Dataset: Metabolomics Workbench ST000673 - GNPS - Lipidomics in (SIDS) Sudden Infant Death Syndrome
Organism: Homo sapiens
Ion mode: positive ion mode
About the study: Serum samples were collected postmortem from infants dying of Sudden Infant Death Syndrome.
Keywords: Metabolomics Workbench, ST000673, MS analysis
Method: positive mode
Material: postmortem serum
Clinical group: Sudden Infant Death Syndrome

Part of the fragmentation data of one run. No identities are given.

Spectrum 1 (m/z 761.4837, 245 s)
(179.1084, 4) / (184.0741, 3) / (219.1745, 72) / (688.3952, 2) / (744.4549, 9) / (761.4827, 100)

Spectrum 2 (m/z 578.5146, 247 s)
(279.2307, 2) / (405.3699, 2) / (419.3526, 3) / (449.3600, 3) / (461.3619, 2) / (479.3747, 12) / (525.4672, 8) / (543.4764, 28)
(561.4854, 100) / (578.5088, 61)

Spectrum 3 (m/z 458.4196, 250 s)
(88.0774, 6) / (88.1135, 100) / (398.2950, 8) / (441.3434, 3) / (441.3765, 5) / (458.4167, 65)

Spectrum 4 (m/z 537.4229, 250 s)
(59.0636, 35) / (222.0893, 5) / (281.0497, 5) / (375.2810, 29) / (375.2988, 6) / (393.2947, 12) / (537.4268, 100)

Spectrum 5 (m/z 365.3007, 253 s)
(123.1142, 2) / (175.9178, 1) / (180.0739, 2) / (222.0838, 2) / (222.1227, 2) / (264.1307, 2) / (281.2003, 1) / (282.1848, 1)
(305.1887, 2) / (330.2533, 2) / (347.2807, 2) / (347.3295, 3) / (348.2542, 1) / (365.3016, 100)

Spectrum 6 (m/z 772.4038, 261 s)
(184.0721, 4) / (283.1682, 4) / (479.1380, 4) / (523.1974, 4) / (535.2014, 3) / (579.2628, 10) / (643.2409, 3) / (643.2610, 5)
(643.2838, 2) / (699.3181, 100) / (754.5417, 2) / (755.3771, 50) / (755.4634, 2) / (772.4047, 36)

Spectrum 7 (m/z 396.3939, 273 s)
(57.0763, 2) / (59.0630, 77) / (172.0405, 2) / (185.1585, 5) / (309.2370, 3) / (338.3405, 4) / (351.3409, 4) / (361.3010, 3)
(379.3158, 2) / (379.3477, 8) / (396.3935, 100)

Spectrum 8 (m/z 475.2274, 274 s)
(147.0195, 7) / (148.0214, 3) / (149.0234, 2) / (166.0333, 2) / (231.0073, 3) / (279.1179, 3) / (306.0389, 2) / (362.0994, 5)
(363.1035, 8) / (417.1635, 8) / (418.1614, 28) / (419.1636, 100) / (419.2457, 3) / (475.2273, 84)

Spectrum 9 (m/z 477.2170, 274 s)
(147.1169, 3) / (159.0792, 3) / (205.0405, 3) / (213.1630, 4) / (215.1428, 12) / (223.0520, 19) / (243.1733, 5) / (271.2057, 22)
(279.1143, 29) / (305.0326, 17) / (335.1766, 58) / (361.0960, 39) / (417.1590, 100) / (477.2154, 7)

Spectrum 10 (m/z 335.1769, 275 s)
(57.0775, 3) / (149.0268, 12) / (213.1582, 6) / (223.0487, 16) / (223.1593, 6) / (243.1782, 13) / (252.1634, 18) / (256.9644, 7)
(271.1976, 5) / (271.2087, 14) / (271.2277, 7) / (279.1146, 31) / (283.1448, 7) / (335.1766, 100)

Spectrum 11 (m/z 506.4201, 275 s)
(88.1133, 51) / (321.0311, 3) / (335.1751, 2) / (377.0878, 13) / (433.1415, 5) / (433.1575, 20) / (489.1938, 3) / (489.2132, 20)
(506.4163, 100)

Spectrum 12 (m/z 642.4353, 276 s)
(105.0713, 2) / (119.0853, 14) / (239.2356, 10) / (385.2960, 25) / (456.1212, 3) / (487.3416, 18) / (491.3382, 4) / (505.3524, 42)
(512.1928, 2) / (513.1938, 4) / (569.2569, 6) / (625.3214, 45) / (625.4067, 100) / (642.4363, 57)

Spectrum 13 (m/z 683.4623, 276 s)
(59.0647, 4) / (509.1891, 4) / (510.1963, 8) / (511.1908, 12) / (566.2542, 6) / (567.2446, 8) / (567.2774, 2) / (621.3122, 6)
(622.3168, 20) / (623.3141, 100) / (623.4244, 3) / (624.3151, 5) / (643.2983, 4) / (683.4638, 85)

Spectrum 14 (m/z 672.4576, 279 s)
(467.4185, 3) / (489.3810, 6) / (489.3986, 9) / (489.4465, 4) / (547.0150, 11) / (559.0335, 4) / (559.0895, 3) / (577.0569, 8)
(613.3793, 18) / (613.4086, 3) / (613.4336, 5) / (613.4614, 4) / (655.3190, 10) / (672.4594, 100)

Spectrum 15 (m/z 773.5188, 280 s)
(153.0650, 10) / (153.1023, 13) / (153.1391, 9) / (184.0742, 53) / (185.0793, 8) / (191.1440, 17) / (219.1745, 100) / (356.2621, 21)
(357.2632, 17) / (621.3168, 7) / (622.3178, 18) / (643.2817, 5) / (756.4725, 14) / (756.5137, 4)

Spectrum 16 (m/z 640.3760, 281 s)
(223.0526, 3) / (280.1182, 4) / (335.1777, 3) / (336.1813, 5) / (337.1838, 4) / (454.1268, 5) / (455.1291, 7) / (509.1845, 3)
(510.1885, 17) / (511.1913, 25) / (566.2523, 7) / (567.2535, 34) / (622.3140, 6) / (623.3148, 100)

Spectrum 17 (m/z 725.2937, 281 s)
(102.1297, 2) / (623.3159, 4) / (624.3157, 13) / (643.2921, 100) / (684.2158, 3) / (684.2365, 2) / (684.2616, 2) / (725.2956, 43)

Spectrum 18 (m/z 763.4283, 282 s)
(143.1172, 16) / (143.1551, 100) / (335.2590, 4) / (336.2625, 4) / (616.1769, 2) / (643.2933, 9) / (703.3023, 34) / (722.2539, 6)
(746.5229, 2)

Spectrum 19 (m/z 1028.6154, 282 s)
(391.2851, 3) / (509.1848, 4) / (565.2445, 7) / (621.3086, 100) / (638.3345, 39) / (1028.6116, 14)

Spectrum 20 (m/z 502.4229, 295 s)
(88.1140, 6) / (301.2133, 3) / (302.2073, 3) / (302.2257, 2) / (369.3499, 1) / (380.8937, 1) / (435.4177, 1) / (442.3366, 1)
(461.3099, 2) / (467.4075, 1) / (485.3085, 4) / (485.3508, 1) / (500.8228, 1) / (502.4202, 100)

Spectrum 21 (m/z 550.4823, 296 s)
(88.0801, 3) / (88.1140, 44) / (132.1379, 3) / (165.0898, 5) / (318.0976, 1) / (383.2969, 1) / (429.3719, 2) / (490.2661, 4)
(494.2627, 1) / (509.3030, 1) / (509.3283, 2) / (532.4023, 2) / (533.4596, 1) / (550.4844, 100)

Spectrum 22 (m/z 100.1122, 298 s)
(53.0385, 3) / (55.0576, 100) / (83.0874, 89) / (100.1148, 98)

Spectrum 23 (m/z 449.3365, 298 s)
(59.0634, 41) / (151.0664, 1) / (201.1691, 1) / (350.3389, 3) / (408.3755, 3) / (414.3341, 2) / (429.3950, 4) / (431.4015, 13)
(449.3363, 100)

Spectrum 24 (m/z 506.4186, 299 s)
(74.0974, 5) / (74.1012, 2) / (88.1136, 53) / (446.3585, 4) / (446.3743, 2) / (448.3910, 5) / (448.4129, 2) / (471.2254, 9)
(489.3101, 3) / (506.4250, 100)

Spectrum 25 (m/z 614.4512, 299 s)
(103.0417, 1) / (175.0916, 1) / (177.1135, 1) / (221.1420, 1) / (267.0068, 1) / (429.2329, 9) / (489.0612, 2) / (489.0884, 1)
(555.1528, 1) / (555.1826, 2) / (555.3730, 14) / (555.3922, 4) / (597.4010, 4) / (614.4512, 100)

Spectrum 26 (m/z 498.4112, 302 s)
(88.1136, 3) / (201.1492, 18) / (245.2346, 2) / (263.2410, 3) / (337.2754, 24) / (372.9709, 6) / (372.9909, 3) / (449.3925, 5)
(457.3141, 7) / (463.3777, 100) / (463.4219, 6) / (481.3998, 4) / (481.4313, 7) / (498.4146, 21)

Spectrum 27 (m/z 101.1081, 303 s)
(55.0588, 5) / (56.0579, 2) / (59.0635, 42) / (60.0476, 4) / (83.0870, 3) / (84.0902, 13) / (101.1092, 100)

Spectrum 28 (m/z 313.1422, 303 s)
(83.0850, 2) / (89.1177, 2) / (91.0555, 79) / (101.1094, 2) / (121.0291, 6) / (149.0227, 100) / (205.0871, 27) / (212.0915, 2)
(229.1619, 3) / (239.0753, 10) / (295.1839, 3) / (296.1729, 4) / (296.2093, 5)

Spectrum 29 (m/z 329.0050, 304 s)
(80.9859, 4) / (98.9836, 85) / (174.9929, 39) / (176.9912, 39) / (181.0448, 11) / (251.0023, 26) / (252.9977, 54) / (269.0778, 13)
(270.1584, 7) / (294.2074, 10) / (312.3327, 11) / (329.0068, 100)

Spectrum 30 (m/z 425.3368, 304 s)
(59.0653, 1) / (88.1167, 1) / (89.0614, 2) / (133.0826, 1) / (165.0908, 2) / (166.0870, 1) / (239.1516, 11) / (240.1497, 6)
(338.2289, 1) / (365.2743, 3) / (408.3434, 12) / (408.3873, 2) / (425.3397, 100)
